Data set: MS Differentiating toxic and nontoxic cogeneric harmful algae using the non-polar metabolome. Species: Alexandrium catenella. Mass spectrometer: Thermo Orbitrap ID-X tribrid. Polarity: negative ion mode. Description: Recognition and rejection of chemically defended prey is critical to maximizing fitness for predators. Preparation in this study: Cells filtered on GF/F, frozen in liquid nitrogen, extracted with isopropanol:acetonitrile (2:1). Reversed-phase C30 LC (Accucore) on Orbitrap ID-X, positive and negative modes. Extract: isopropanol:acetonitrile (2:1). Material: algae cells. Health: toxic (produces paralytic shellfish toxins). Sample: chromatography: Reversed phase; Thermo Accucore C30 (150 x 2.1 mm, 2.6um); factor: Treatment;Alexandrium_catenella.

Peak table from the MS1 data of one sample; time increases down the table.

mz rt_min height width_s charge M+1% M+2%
1051.583 3.70 1.2e5 5 1 66 -
370.994 3.70 1.0e5 7 - - -
887.600 3.70 9.5e4 4 - - -
383.014 3.70 9.3e4 16 - - -
555.007 3.70 9.3e4 16 - - -
212.911 3.70 9.1e4 6 - - -
811.464 3.70 9.1e4 6 - - -
299.099 3.71 4.7e5 8 - - -
815.453 3.71 4.5e5 4 1 51 -
913.498 3.71 3.6e5 4 1 66 -
958.611 3.71 2.6e5 5 1 57 -
770.498 3.71 2.5e5 4 1 44 -
582.473 3.71 2.5e5 4 1 42 -
821.483 3.71 2.0e5 5 1 49 -
720.448 3.71 1.4e5 3 1 39 -
874.524 3.71 1.3e5 3 - - -
341.145 3.71 1.3e5 9 - - -
794.543 3.71 1.2e5 4 - - -
863.600 3.71 1.2e5 3 - - -
814.456 3.71 1.1e5 3 - - -
1239.652 3.72 2.1e5 5 1 62 46
807.501 3.72 1.3e5 4 - - -
887.562 3.72 1.2e5 3 - - -
268.986 3.72 9.0e4 16 - - -
746.506 3.73 2.3e5 4 - - -
695.525 3.73 1.9e5 3 - - -
608.246 3.73 1.8e5 3 - - -
806.498 3.73 1.5e5 6 - - -
308.998 3.73 1.3e5 18 - - -
1161.636 3.73 1.2e5 3 1 53 -
626.482 3.73 1.1e5 3 - - -
447.027 3.73 1.0e5 10 - - -
1865.945 3.73 9.7e4 21 - - -
1023.621 3.73 9.6e4 9 - - -
1666.962 3.73 9.3e4 6 - - -
616.461 3.73 8.9e4 3 - - -
1081.501 3.73 8.4e4 3 - - -
933.539 3.74 1.6e5 4 - - -
437.023 3.74 1.3e5 12 - - -
300.992 3.74 1.2e5 9 - - -
861.498 3.74 1.2e5 4 - - -
1031.561 3.74 1.1e5 4 1 79 -
783.482 3.74 9.1e4 3 - - -
970.510 3.74 8.5e4 3 - - -
170.987 3.74 8.3e4 12 - - -
815.532 3.74 2.8e5 4 1 46 110
841.547 3.74 1.9e5 4 1 58 -
963.549 3.74 1.7e5 7 1 59 -
715.500 3.74 1.7e5 3 1 52 -
787.471 3.74 1.2e5 4 1 58 -
903.596 3.74 1.2e5 5 - - -
483.009 3.74 1.1e5 12 - - -
1009.611 3.75 2.5e5 4 1 60 -
887.514 3.75 2.3e5 5 1 65 -
809.498 3.75 1.5e5 4 1 76 -
906.632 3.75 1.0e5 3 - - -
811.479 3.76 5.4e5 2 1 44 15
1071.633 3.76 4.6e5 4 1 54 26
635.453 3.76 2.7e5 3 1 34 -
794.488 3.76 2.4e5 2 1 47 -
714.491 3.76 2.0e5 2 - - -
933.504 3.76 1.5e5 3 1 61 -
969.514 3.76 1.4e5 3 - - -
194.989 3.76 9.6e4 17 - - -
843.582 3.76 8.7e4 7 - - -
1303.999 3.77 3.7e5 3 1 86 39
1566.093 3.77 3.0e5 3 1 108 57
949.567 3.77 2.5e5 3 1 68 -
748.498 3.77 2.4e5 3 1 31 -
732.482 3.77 2.3e5 4 1 33 -
670.482 3.77 1.8e5 3 - - -
1031.635 3.77 1.1e5 4 1 69 -
501.036 3.77 9.1e4 19 - - -
581.022 3.77 9.1e4 4 - - -
879.595 3.78 4.9e5 8 1 52 -
609.521 3.78 4.3e5 5 1 40 -
765.516 3.78 3.7e5 4 1 52 -
830.535 3.78 2.2e5 4 1 59 -
698.461 3.78 2.1e5 2 - - -
699.465 3.78 1.5e5 3 - - -
537.018 3.78 9.9e4 21 - - -
1097.649 3.79 3.6e5 4 1 58 27
1759.193 3.79 3.0e5 3 1 119 68
1451.093 3.80 3.5e5 3 1 95 43
914.589 3.80 2.3e5 9 - - -
1607.171 3.80 9.2e4 5 1 143 -
785.567 3.81 1.1e5 8 - - -
851.623 3.83 1.4e5 6 - - -
837.652 3.83 1.4e5 6 - - -
999.498 3.83 1.1e5 4 1 47 -
1714.186 3.83 9.6e4 7 - - -
719.495 3.84 4.5e5 6 1 48 16
784.574 3.84 2.7e5 6 1 56 30
1594.160 3.84 9.3e4 5 - - -
784.558 3.85 2.4e5 3 - - -
716.487 3.85 1.4e5 5 - - -
593.432 3.85 1.3e5 6 - - -
846.529 3.86 5.1e5 5 1 54 -
1544.160 3.86 1.3e5 4 1 109 59
1634.163 3.86 9.3e4 4 1 95 74
1545.098 3.86 2.2e5 5 1 83 42
173.435 3.86 1.7e5 7 - - -
1519.086 3.86 1.5e5 4 1 74 -
538.449 3.86 1.2e5 6 - - -
746.543 3.87 1.6e5 4 1 44 -
776.517 3.87 1.0e5 3 - - -
730.503 3.87 8.3e4 2 - - -
1670.208 3.88 1.0e5 4 1 92 -
1712.180 3.89 1.5e5 8 1 125 -
808.559 3.89 1.2e5 5 1 82 -
1506.074 3.89 1.2e5 3 - - -
1774.229 3.89 1.1e5 2 - - -
585.328 3.90 5.3e5 6 1 30 17
983.503 3.90 4.1e5 5 1 69 21
639.495 3.90 4.0e5 4 1 53 -
795.518 3.90 1.8e5 3 - - -
1772.226 3.90 9.7e4 3 - - -
591.416 3.90 9.6e4 4 - - -
1543.084 3.91 2.1e5 3 1 110 -
669.450 3.91 1.8e5 9 1 51 -
926.622 3.91 1.2e5 4 1 47 -
631.334 3.92 1.9e5 6 1 34 -
770.579 3.92 1.8e5 4 1 53 -
796.522 3.92 1.6e5 3 - - -
749.480 3.92 1.6e5 4 1 47 -
736.493 3.92 1.4e5 3 1 33 -
980.570 3.92 1.1e5 3 - - -
637.516 3.92 1.1e5 4 - - -
1040.615 3.92 9.2e4 3 - - -
817.514 3.93 1.5e5 4 1 55 -
795.527 3.94 4.0e5 5 1 47 16
746.497 3.94 3.4e5 4 1 40 -
1615.129 3.94 1.9e5 3 1 91 42
756.563 3.94 1.7e5 5 1 61 -
664.440 3.94 1.1e5 4 1 43 -
551.034 3.94 1.0e5 24 - - -
811.478 3.95 4.8e5 4 1 50 13
793.514 3.95 2.6e5 4 - - -
1560.027 3.95 2.2e5 3 1 92 -
861.517 3.95 1.7e5 5 1 52 -
710.430 3.95 1.1e5 2 - - -
714.491 3.95 1.1e5 4 - - -
469.402 3.95 9.7e4 3 - - -
586.424 3.95 9.0e4 3 - - -
1123.664 3.96 4.9e5 4 1 57 22
687.472 3.96 4.7e5 5 1 46 36
765.488 3.96 3.4e5 4 1 56 -
851.508 3.96 3.0e5 3 1 64 26
929.525 3.96 2.2e5 3 1 58 -
1780.146 3.96 2.2e5 3 1 95 49
1013.513 3.96 2.1e5 4 - - -
644.489 3.96 2.0e5 4 1 51 -
788.545 3.96 2.0e5 5 1 59 -
915.457 3.96 1.8e5 3 - - -
597.452 3.96 1.2e5 4 - - -
671.510 3.96 1.2e5 6 - - -
999.582 3.96 1.1e5 5 1 61 -
878.527 3.96 1.0e5 3 - - -
1632.070 3.97 4.7e5 3 1 103 56
996.658 3.97 2.0e5 5 1 69 -
231.932 3.97 2.0e5 5 - - -
386.989 3.97 8.6e4 11 - - -
1077.599 3.98 2.0e5 5 1 60 -
951.507 3.98 1.7e5 5 1 42 -
173.435 3.98 1.4e5 11 - - -
1654.055 3.98 1.1e5 3 1 89 -
349.012 3.98 9.3e4 17 - - -
351.008 3.98 9.2e4 9 - - -
798.538 3.98 8.5e4 4 - - -
884.523 3.98 4.6e5 6 1 30 -
1239.972 3.98 2.6e5 3 1 84 38
933.575 3.98 1.4e5 5 1 54 -
1107.318 3.98 1.4e5 3 - - -
1567.091 3.98 1.0e5 3 1 106 -
1593.080 3.98 9.3e4 3 - - -
533.043 3.98 8.8e4 14 - - -
264.991 3.98 8.7e4 13 - - -
712.492 3.99 3.1e5 4 1 39 -
786.530 3.99 1.9e5 4 1 39 -
486.428 4.00 3.1e5 5 1 38 -
811.514 4.00 2.5e5 4 1 56 31
864.546 4.00 1.6e5 4 1 47 -
769.547 4.00 1.2e5 5 - - -
697.526 4.00 1.1e5 6 1 65 -
665.511 4.00 1.1e5 4 - - -
156.981 4.00 1.0e5 11 - - -
435.007 4.00 9.5e4 13 - - -
889.530 4.01 2.9e5 4 1 52 -
159.975 4.01 2.3e5 6 - - -
1035.627 4.01 1.7e5 4 1 71 -
986.522 4.01 1.5e5 9 - - -
829.547 4.01 8.8e4 3 - - -
933.539 4.01 8.6e4 9 - - -
649.449 4.02 2.4e5 4 1 40 -
912.582 4.02 2.2e5 4 - - -
949.570 4.02 2.1e5 3 1 74 -
909.535 4.02 1.3e5 3 1 54 -
699.465 4.02 1.3e5 3 - - -
839.514 4.02 1.0e5 4 - - -
917.544 4.02 1.0e5 9 - - -
